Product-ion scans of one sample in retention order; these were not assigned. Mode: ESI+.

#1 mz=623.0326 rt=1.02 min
331.955 6
351.960 4
393.971 10
413.974 6
415.973 8
455.987 12
457.984 4
475.992 12
477.989 27
540.005 70
541.010 8
558.018 23
623.032 100

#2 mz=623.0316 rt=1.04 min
287.947 4
289.944 6
331.955 11
351.959 8
353.956 4
373.963 5
393.970 21
413.977 12
415.973 15
455.987 17
457.983 6
475.993 21
477.990 37
478.991 4
540.006 100
541.011 12
558.018 31
623.032 99

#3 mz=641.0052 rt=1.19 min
116.074 11
163.008 12
265.144 11
281.077 11
281.096 11
298.067 14
307.095 11
339.166 14
341.148 11
354.155 12
367.203 12
379.015 12
411.184 11
413.091 11
562.090 11
602.018 100
603.024 49
641.015 26

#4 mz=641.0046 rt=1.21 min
152.061 22
213.123 27
237.192 17
272.881 19
293.036 19
346.272 18
351.111 20
354.115 17
370.197 18
375.046 18
398.122 21
411.147 21
414.200 17
470.183 19
487.197 18
550.498 18
602.024 100
603.013 38

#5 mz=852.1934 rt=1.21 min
116.072 34
132.100 9
229.153 59
230.155 10
231.171 100
232.172 22
265.101 7
351.107 6
371.049 7
419.055 6
540.018 9
613.229 6
622.030 78
623.033 16
644.013 10
723.560 6
808.014 19
808.996 10

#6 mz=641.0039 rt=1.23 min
155.088 12
225.118 11
258.154 11
267.109 14
325.830 11
327.068 10
334.018 11
341.194 11
377.066 10
391.141 12
399.468 11
408.078 12
431.083 18
479.985 10
602.027 100
603.020 43
622.041 13
638.972 11

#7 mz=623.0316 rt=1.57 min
287.947 4
289.943 7
290.927 4
331.952 11
351.960 9
353.955 5
393.970 22
413.976 14
415.972 14
455.987 20
457.983 7
475.993 23
477.989 38
478.987 4
540.005 100
541.009 11
558.017 32
623.032 94

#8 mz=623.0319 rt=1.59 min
287.947 4
289.943 6
331.953 11
351.960 8
353.955 5
393.970 23
395.965 4
413.977 13
415.972 13
455.987 18
457.984 6
475.993 23
477.988 38
478.989 5
540.006 100
541.008 11
558.017 33
623.032 93

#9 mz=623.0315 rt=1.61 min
269.937 4
287.948 6
289.944 7
331.953 12
351.959 9
353.954 5
393.970 24
413.977 15
415.972 14
455.986 20
457.984 6
475.994 22
477.989 42
478.987 5
540.005 100
541.008 12
558.016 33
623.032 93

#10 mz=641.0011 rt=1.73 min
165.094 13
213.131 9
273.083 9
295.160 8
307.112 8
339.102 8
339.138 11
353.110 8
354.170 11
379.110 10
384.203 9
415.154 9
455.984 8
540.016 11
562.004 9
602.021 100
603.034 21
641.003 15

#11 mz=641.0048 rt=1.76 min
113.027 8
170.062 9
172.015 10
233.150 9
298.129 9
305.093 9
325.142 9
355.140 8
367.185 10
371.116 8
380.094 9
432.223 8
466.117 8
472.993 8
477.146 8
533.089 8
602.024 100
603.024 10

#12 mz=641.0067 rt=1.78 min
164.924 9
214.113 9
253.108 7
255.118 8
317.092 8
319.161 8
346.285 8
348.097 9
358.126 8
371.064 8
495.445 9
529.890 9
532.252 8
541.007 8
581.990 8
602.020 100
603.015 8
641.006 18

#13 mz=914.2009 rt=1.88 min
136.078 17
137.079 4
185.042 4
251.128 4
275.158 5
292.125 5
293.104 7
293.172 100
294.174 18
295.106 6
295.163 19
308.141 4
331.206 4
333.106 5
491.030 5
644.017 26
645.017 5
649.141 4

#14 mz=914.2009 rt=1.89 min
136.075 8
291.170 4
293.064 4
293.088 5
293.172 100
294.132 4
294.176 19
295.076 7
295.114 15
295.166 21
353.115 3
439.973 4
498.604 4
569.093 4
582.952 3
622.027 7
644.008 16
768.522 3

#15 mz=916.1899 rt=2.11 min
136.077 84
137.083 6
220.064 6
249.159 12
278.140 12
291.193 6
293.131 10
293.171 66
294.141 11
294.180 15
295.166 100
296.168 19
297.127 8
297.168 6
459.173 5
584.138 5
622.023 24
644.015 16

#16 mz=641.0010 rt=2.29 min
120.081 13
157.099 15
213.124 21
227.111 13
247.096 16
284.117 19
297.128 15
307.109 14
309.157 20
327.071 13
341.211 13
365.110 13
365.190 17
381.230 13
385.062 13
496.083 16
602.021 100
603.059 14

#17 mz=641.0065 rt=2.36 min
154.053 19
171.115 20
263.138 35
301.082 38
325.165 24
352.144 18
356.193 17
365.153 37
394.085 24
455.971 19
479.029 24
520.009 19
562.015 24
582.010 20
602.024 100
603.002 19
605.203 17
622.028 22

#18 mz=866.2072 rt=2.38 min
103.025 4
116.069 4
147.083 3
199.161 3
229.155 4
244.074 3
245.187 100
246.085 3
246.118 4
246.189 12
291.110 3
311.160 3
323.062 3
353.134 3
379.152 3
493.144 3
622.029 35
623.043 7

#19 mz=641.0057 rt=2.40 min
136.078 12
179.071 10
269.137 17
279.123 14
301.077 21
309.123 12
341.067 14
355.183 21
361.163 15
363.152 19
365.189 12
393.188 11
412.237 10
506.966 10
602.021 100
603.039 13
622.029 15
639.249 11

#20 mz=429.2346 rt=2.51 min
116.075 19
123.091 6
150.079 6
162.094 11
173.093 15
186.084 6
186.128 10
187.109 100
187.146 9
188.113 14
201.084 9
203.101 7
213.132 6
214.120 10
215.101 32
215.137 9
234.101 6
267.136 8

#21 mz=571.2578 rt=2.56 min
114.098 5
181.089 4
191.114 6
213.125 12
239.165 5
245.186 7
285.167 4
289.132 6
291.111 7
291.162 7
293.115 7
293.171 38
295.119 7
295.151 5
300.066 5
301.073 100
302.071 12
540.001 7

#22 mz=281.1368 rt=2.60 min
103.058 9
104.063 4
108.047 13
117.072 4
120.082 100
121.085 9
122.071 7
124.089 32
149.021 4
156.012 7
175.115 6
186.028 7
189.129 5
204.044 32
213.117 7
246.960 7
279.092 5
281.140 10

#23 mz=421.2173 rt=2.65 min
98.101 22
116.078 10
133.052 100
141.066 7
144.102 37
149.074 14
195.078 7
205.046 8
220.098 8
244.119 12
258.131 19
261.108 8
262.129 51
263.133 13
276.145 92
277.147 11
314.115 8
403.171 9

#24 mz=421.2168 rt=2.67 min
98.100 10
116.075 5
120.085 4
133.051 100
134.053 6
136.073 6
144.104 35
145.105 5
173.130 5
187.108 4
230.135 8
244.119 7
258.136 18
262.128 46
263.133 5
276.144 75
277.147 15
419.161 5

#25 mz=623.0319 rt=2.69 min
287.947 5
289.944 6
291.939 5
331.954 12
351.960 8
353.954 6
393.970 22
395.967 5
413.977 16
415.972 15
455.986 21
457.982 8
475.993 23
477.989 40
540.006 100
541.008 12
558.016 34
623.032 95

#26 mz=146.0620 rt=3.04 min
105.072 7
115.057 4
116.051 5
117.060 72
118.067 100
119.073 12
128.056 4

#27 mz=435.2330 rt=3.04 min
98.101 3
120.084 6
133.052 89
134.054 4
144.106 12
155.122 4
161.047 6
191.118 3
201.131 4
234.114 6
255.134 3
257.186 4
258.133 19
259.134 4
276.144 100
277.145 15
279.150 3
435.230 3

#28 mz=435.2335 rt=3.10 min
98.099 8
132.068 7
133.051 100
134.053 3
144.104 15
161.045 4
201.125 3
230.141 2
257.187 3
258.135 23
258.192 2
276.144 91
277.147 11
435.232 3

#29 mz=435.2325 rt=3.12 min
98.100 10
103.045 3
120.084 2
133.051 100
134.055 6
136.072 2
144.102 15
145.107 2
155.119 5
188.070 3
189.087 2
201.122 3
230.136 5
240.121 3
258.132 29
276.144 67
277.147 7
435.234 5

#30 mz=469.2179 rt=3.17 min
116.073 12
129.064 9
133.051 100
144.099 7
196.146 17
197.132 29
214.155 55
215.151 11
224.139 27
225.121 7
229.158 7
242.150 15
258.128 8
276.144 80
277.148 11
355.233 9
467.215 8
467.251 7

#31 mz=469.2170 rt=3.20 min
116.075 13
132.084 9
133.050 59
144.103 11
178.088 9
181.062 8
214.155 11
215.141 9
229.157 7
242.145 14
243.134 8
258.134 20
259.135 8
276.142 100
277.147 18
278.144 8
283.127 8
467.243 10

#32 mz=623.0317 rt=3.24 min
287.948 5
289.943 7
290.928 5
331.954 12
351.960 10
353.956 5
393.970 23
413.978 16
415.971 13
455.987 21
457.983 6
475.993 23
477.989 40
478.988 5
540.006 100
541.009 11
558.017 34
623.032 93

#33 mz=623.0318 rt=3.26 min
289.942 6
291.939 5
331.955 11
351.961 9
353.955 5
373.964 4
393.971 22
413.977 14
415.972 14
455.987 19
457.983 8
475.993 23
477.989 36
478.987 5
540.006 100
541.009 12
558.017 32
623.031 98

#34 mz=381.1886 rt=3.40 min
133.106 21
145.102 30
175.111 22
185.096 27
189.131 21
211.113 21
223.147 19
227.139 22
231.140 21
253.159 21
257.149 20
269.157 23
271.171 21
281.155 22
287.167 27
299.164 21
379.176 45
381.189 100

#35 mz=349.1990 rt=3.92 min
107.088 13
119.089 12
133.070 14
145.102 15
159.117 17
161.096 25
175.147 12
185.096 12
191.108 12
199.148 14
225.164 17
227.146 13
241.158 13
269.191 13
285.181 13
331.192 16
347.185 15
349.198 100

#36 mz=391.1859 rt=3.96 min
164.036 4
165.025 3
166.050 10
178.050 53
179.054 9
192.067 33
222.038 16
232.096 15
234.113 100
235.096 3
235.119 9
250.107 9
278.103 5
329.171 5
349.198 4
371.181 3
389.196 15
389.242 4

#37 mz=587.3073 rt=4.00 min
116.072 10
178.051 4
207.143 2
213.124 100
214.126 11
232.097 5
234.112 75
235.117 8
262.108 24
263.109 4
375.183 2
558.018 5

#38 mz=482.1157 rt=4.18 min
109.032 9
109.071 10
121.108 10
145.103 8
167.040 9
173.096 8
174.052 8
176.033 8
212.138 8
219.134 10
231.129 8
238.070 13
260.053 20
278.065 38
297.190 9
371.086 100
372.089 14
480.260 9

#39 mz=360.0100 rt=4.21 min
123.115 5
130.125 5
137.105 6
149.095 10
151.120 5
173.093 5
180.177 11
186.147 5
198.186 100
199.152 7
199.189 22
201.127 4
211.145 5
223.105 5
233.081 5
283.169 15
317.180 5
358.208 6

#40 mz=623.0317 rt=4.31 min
269.936 5
289.943 7
290.928 5
291.937 5
331.953 13
351.958 10
353.956 5
393.970 24
413.976 16
415.972 14
455.987 22
457.982 6
475.993 25
477.989 39
540.005 100
541.010 11
558.016 34
623.032 90

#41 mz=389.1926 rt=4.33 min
107.053 10
131.085 9
147.115 7
151.038 9
161.094 12
161.132 8
175.113 11
187.079 13
205.159 9
251.140 21
258.150 9
268.097 100
269.096 23
296.094 22
297.147 60
298.152 10
387.224 11
389.191 86

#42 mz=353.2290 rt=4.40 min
105.074 14
107.090 11
119.089 14
133.104 20
135.120 12
145.099 10
147.079 10
147.118 13
159.118 10
171.113 11
225.162 11
227.145 11
269.188 15
275.197 11
287.199 20
303.197 10
351.210 11
353.228 100

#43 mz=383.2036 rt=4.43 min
105.073 8
107.092 8
151.075 28
153.050 8
179.069 9
199.114 7
201.173 6
203.061 7
209.078 6
210.085 100
211.092 16
235.091 9
239.086 7
243.084 6
259.200 8
277.212 6
295.113 30
383.205 7

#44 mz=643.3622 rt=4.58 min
119.094 9
159.080 11
173.137 10
177.055 12
185.096 19
203.112 10
243.141 8
267.199 8
273.146 8
293.137 8
301.074 14
302.076 11
313.181 100
314.181 34
331.187 45
332.191 11
361.199 12
373.189 8

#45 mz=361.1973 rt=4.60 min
105.036 100
107.088 3
109.033 5
109.106 3
123.052 3
145.106 3
146.064 2
161.135 3
171.004 2
173.070 3
194.115 3
219.104 5
225.110 8
231.067 4
243.096 3
269.154 3
285.099 3
361.196 91

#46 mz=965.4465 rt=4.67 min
121.032 6
136.072 6
175.049 7
177.051 10
225.093 7
249.065 7
287.056 12
303.050 7
305.122 7
317.062 6
337.140 100
338.142 17
339.151 14
355.138 9
482.305 7
493.246 6
507.211 6
647.343 6

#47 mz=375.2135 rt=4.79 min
107.080 8
110.077 9
121.101 8
122.039 8
163.152 9
182.083 9
187.077 19
194.091 10
202.123 8
204.175 8
219.105 12
255.210 12
275.163 8
298.272 8
357.197 9
359.207 11
360.159 12
375.213 100

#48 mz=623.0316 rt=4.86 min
269.937 5
289.942 7
329.957 5
331.952 11
351.959 8
353.955 5
393.970 24
413.975 18
415.971 14
455.986 19
457.984 7
475.993 23
477.988 40
478.987 5
540.005 100
541.007 11
558.015 32
623.032 96

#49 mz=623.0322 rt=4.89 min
287.946 5
289.945 7
331.954 11
333.949 5
351.959 8
373.964 4
393.970 23
413.976 14
415.972 13
455.987 18
457.984 7
475.993 23
477.988 38
478.987 5
540.006 98
541.008 12
558.015 35
623.031 100

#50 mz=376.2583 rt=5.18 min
125.073 2
126.057 2
208.145 4
209.129 19
210.130 3
218.129 8
219.114 3
274.191 1
275.175 10
276.178 1
292.201 27
293.187 19
294.187 3
302.185 33
303.189 6
343.226 1
358.247 3
376.258 100

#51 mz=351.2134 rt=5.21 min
137.103 2
165.053 3
191.021 4
191.109 2
195.033 3
195.096 3
207.101 36
208.104 5
209.053 3
211.094 24
215.057 3
227.059 8
245.066 14
246.076 4
263.081 5
264.082 2
305.184 2
351.213 100

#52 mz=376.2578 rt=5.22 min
125.071 3
126.058 6
208.145 7
209.129 33
210.111 4
210.132 3
218.129 14
219.127 3
257.161 2
275.176 12
276.173 2
292.201 35
293.185 27
294.190 4
302.186 47
303.185 9
358.246 2
376.258 100

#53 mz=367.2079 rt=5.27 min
135.079 2
154.125 2
170.118 4
196.135 2
205.120 6
207.100 100
208.103 10
221.115 10
224.130 14
233.117 4
242.139 7
279.122 5
333.202 9
334.206 2

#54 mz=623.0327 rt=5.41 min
287.946 4
289.943 6
331.954 11
351.960 8
353.957 5
373.964 5
393.970 21
413.976 13
415.973 13
455.987 19
457.983 6
475.993 21
477.990 38
540.006 96
541.008 11
558.017 32
559.019 4
623.032 100

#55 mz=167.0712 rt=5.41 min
95.053 39
95.088 6
96.057 13
103.054 11
107.056 7
108.062 5
109.081 7
110.037 6
111.047 19
114.017 7
115.056 6
121.031 100
123.046 50
123.095 6
124.051 9
124.090 6
125.087 5
151.075 28

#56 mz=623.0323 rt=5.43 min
289.943 6
290.927 5
331.954 10
351.959 8
393.969 20
395.966 4
413.976 14
415.972 13
455.987 20
457.982 6
475.993 19
477.989 34
478.988 4
540.006 98
541.008 10
558.016 33
559.019 4
623.032 100

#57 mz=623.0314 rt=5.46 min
289.944 5
290.927 4
291.938 4
331.953 9
351.959 7
353.955 5
393.970 22
413.977 13
415.972 11
455.988 17
457.983 6
475.993 22
477.989 39
478.988 4
540.006 94
541.008 11
558.017 27
623.032 100

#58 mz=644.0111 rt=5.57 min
121.103 4
173.103 3
183.101 3
201.099 3
208.185 3
221.119 3
279.163 3
318.296 7
331.188 100
332.192 16
333.200 9
334.207 3
335.220 46
336.233 4
359.180 3
486.120 3
583.295 3
644.007 7

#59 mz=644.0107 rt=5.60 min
137.095 3
177.053 3
219.099 4
219.177 3
261.107 5
271.224 3
278.215 3
279.230 3
293.178 3
309.156 3
317.209 3
331.187 100
332.192 19
333.202 27
334.206 5
335.220 29
336.220 6
349.184 3

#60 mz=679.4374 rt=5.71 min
153.094 7
179.104 6
195.100 87
196.106 29
207.100 17
223.072 9
223.095 25
237.110 27
247.087 6
251.127 6
263.126 8
333.206 10
334.205 7
335.219 7
349.200 22
350.207 7
351.214 100
352.222 12

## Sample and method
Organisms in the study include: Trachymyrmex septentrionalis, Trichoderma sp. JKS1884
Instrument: maXis
Sample: time: day 0; material: fungus garden; extract: dichloromethane:methanol 2:1; treatment: untreated (dry)
Project: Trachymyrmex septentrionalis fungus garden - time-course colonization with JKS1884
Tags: Fungal garden, Ants, Trachymyrmex septentrionalis, Fungus-growing ants, Trichoderma sp.
